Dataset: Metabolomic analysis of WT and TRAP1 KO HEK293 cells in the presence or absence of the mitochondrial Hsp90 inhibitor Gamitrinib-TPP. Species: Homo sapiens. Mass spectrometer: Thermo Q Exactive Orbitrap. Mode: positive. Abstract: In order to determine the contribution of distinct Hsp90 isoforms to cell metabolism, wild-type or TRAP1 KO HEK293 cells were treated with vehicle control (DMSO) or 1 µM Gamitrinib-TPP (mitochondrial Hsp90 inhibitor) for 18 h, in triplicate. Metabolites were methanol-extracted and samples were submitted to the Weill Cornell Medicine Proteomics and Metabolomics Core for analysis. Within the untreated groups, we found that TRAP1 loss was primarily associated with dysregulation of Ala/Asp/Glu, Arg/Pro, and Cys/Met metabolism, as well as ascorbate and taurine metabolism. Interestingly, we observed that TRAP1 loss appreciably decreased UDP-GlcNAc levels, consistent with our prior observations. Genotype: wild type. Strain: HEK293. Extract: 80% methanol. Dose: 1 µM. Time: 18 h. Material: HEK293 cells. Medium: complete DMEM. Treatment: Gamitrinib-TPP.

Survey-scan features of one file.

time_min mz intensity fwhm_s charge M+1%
21.66 137.082 1.5e6 18 - -
21.66 74.096 1.3e6 8 - -
21.66 130.097 1.2e6 5 - -
21.66 167.093 9.9e5 18 1 8
21.66 75.055 8.0e5 5 - -
21.66 127.086 7.2e5 9 - -
21.66 196.119 6.4e5 18 1 11
21.66 113.107 5.6e5 5 - -
21.66 97.076 5.6e5 5 - -
21.66 114.066 5.3e5 18 - -
21.66 144.113 5.2e5 5 - -
21.66 116.082 4.3e5 6 - -
21.66 124.093 4.2e5 18 - -
21.66 138.066 4.0e5 19 - -
21.66 73.076 4.0e5 8 - -
21.66 158.092 3.9e5 5 - -
21.66 154.097 3.4e5 5 - -
21.66 146.092 3.4e5 6 - -
21.66 144.077 3.0e5 5 - -
21.68 98.071 1.9e7 6 - -
21.68 140.082 2.0e6 19 1 6
21.68 112.087 1.7e6 6 - -
21.68 110.071 4.5e5 18 - -
21.68 155.093 3.3e5 6 - -
21.68 125.092 3.3e5 6 - -
21.68 130.159 3.2e5 20 - -
21.70 85.076 5.1e6 6 - -
21.70 153.113 9.9e5 5 - -
21.70 151.098 9.3e5 6 - -
21.70 388.342 7.5e5 13 - -
21.70 165.113 5.6e5 5 - -
23.49 124.087 7.5e6 4 - -
23.49 297.082 1.4e6 6 - -
23.49 223.063 1.3e6 6 - -
23.49 123.079 1.2e6 6 - -
23.49 114.073 1.2e6 6 - -
23.49 129.127 7.1e5 6 - -
23.49 149.082 6.8e5 6 - -
23.49 101.096 5.1e5 6 - -
23.49 161.082 3.3e5 6 - -
